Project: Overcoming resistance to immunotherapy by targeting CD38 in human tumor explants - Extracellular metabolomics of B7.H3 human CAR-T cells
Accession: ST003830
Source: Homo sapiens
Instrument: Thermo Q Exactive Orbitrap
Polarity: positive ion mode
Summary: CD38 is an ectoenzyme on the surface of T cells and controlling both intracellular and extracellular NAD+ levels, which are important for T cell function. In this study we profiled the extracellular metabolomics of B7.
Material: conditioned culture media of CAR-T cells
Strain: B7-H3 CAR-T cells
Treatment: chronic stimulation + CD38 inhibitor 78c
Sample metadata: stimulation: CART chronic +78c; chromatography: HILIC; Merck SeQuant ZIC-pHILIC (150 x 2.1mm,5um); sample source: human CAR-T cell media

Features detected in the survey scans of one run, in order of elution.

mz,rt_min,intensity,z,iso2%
174.058,4.90,7.5e5,-,-
120.088,4.90,5.9e5,-,-
119.073,4.90,5.3e5,-,-
177.102,4.90,3.4e5,-,-
217.140,4.90,3.2e5,-,-
168.069,4.90,3.0e5,-,-
347.104,4.90,3.0e5,-,-
278.114,4.90,2.6e5,-,-
88.278,4.90,2.3e5,-,-
91.736,4.90,2.0e5,-,-
104.058,4.92,1.7e6,-,-
85.076,4.92,1.5e6,-,-
102.047,4.92,6.7e5,-,-
217.064,4.92,5.7e5,-,-
263.121,4.92,5.3e5,-,-
150.063,4.92,5.2e5,-,-
329.093,4.92,4.2e5,-,-
332.112,4.92,3.9e5,-,-
728.209,4.92,3.7e5,-,-
377.105,4.92,3.6e5,-,-
396.131,4.92,3.3e5,-,-
158.064,4.92,2.6e5,-,-
173.045,4.94,1.7e6,-,-
210.050,4.94,1.4e6,-,-
311.122,4.94,1.0e6,-,-
395.127,4.94,7.3e5,-,-
148.076,4.94,5.9e5,-,-
347.083,4.94,5.3e5,-,-
560.206,4.94,5.3e5,-,-
152.108,4.94,4.5e5,-,-
161.046,4.94,4.0e5,-,-
244.064,4.94,4.0e5,-,-
79.054,4.94,3.1e5,-,-
290.087,4.94,2.8e5,-,-
200.103,4.94,2.7e5,-,-
340.114,4.94,2.4e5,-,-
293.113,4.94,2.4e5,-,-
352.937,4.94,2.1e5,-,-
230.114,4.96,1.3e6,-,-
307.111,4.96,1.0e6,-,-
347.136,4.96,4.5e5,-,-
230.158,4.96,3.5e5,-,-
269.100,4.96,3.1e5,-,-
197.092,4.96,3.0e5,-,-
120.091,4.96,2.6e5,-,-
338.342,4.98,2.3e5,-,-
120.069,4.98,2.1e5,-,-
166.081,5.00,2.0e6,-,-
121.078,5.00,1.0e6,-,-
81.045,5.00,9.9e5,-,-
192.102,5.00,4.8e5,-,-
313.176,5.00,3.9e5,-,-
166.102,5.00,3.2e5,-,-
117.102,5.00,3.0e5,-,-
186.088,5.00,2.5e5,-,-
155.118,5.00,2.4e5,-,-
337.212,5.00,2.3e5,-,-
220.133,5.00,2.1e5,-,-
186.076,5.01,1.0e6,-,-
252.034,5.01,5.0e5,-,-
228.123,5.01,2.8e5,-,-
250.051,5.01,2.8e5,-,-
249.108,5.01,2.3e5,-,-
687.215,5.01,2.1e5,-,-
268.134,5.03,9.8e5,-,-
325.122,5.03,7.8e5,1,-
158.093,5.03,7.0e5,-,-
234.149,5.03,4.9e5,-,-
174.113,5.03,4.2e5,-,-
123.040,5.03,4.0e5,-,-
127.123,5.03,3.8e5,-,-
320.151,5.03,3.1e5,-,-
158.081,5.03,2.9e5,-,-
144.928,5.03,2.4e5,-,-
231.149,5.03,2.0e5,-,-
128.071,5.05,1.2e6,-,-
129.066,5.05,1.0e6,-,-
188.111,5.05,1.0e6,-,-
200.092,5.05,6.4e5,-,-
127.050,5.05,4.9e5,-,-
169.097,5.05,3.1e5,-,-
152.093,5.05,2.6e5,-,-
259.137,5.05,2.5e5,-,-
190.071,5.05,2.4e5,-,-
240.098,5.05,2.3e5,-,-
251.096,5.05,2.2e5,-,-
130.086,5.05,2.1e5,-,-
308.117,5.07,3.8e5,-,-
151.087,5.07,3.1e5,-,-
201.087,5.09,9.9e5,-,-
138.055,5.09,3.8e5,-,-
186.113,5.09,3.3e5,-,-
220.082,5.09,2.5e5,-,-
87.055,5.09,2.3e5,-,-
154.109,5.09,2.2e5,-,-
255.098,5.11,2.0e6,-,-
124.087,5.11,2.0e6,-,-
258.134,5.11,1.7e6,-,-
155.034,5.11,1.1e6,-,-
144.066,5.11,8.8e5,-,-
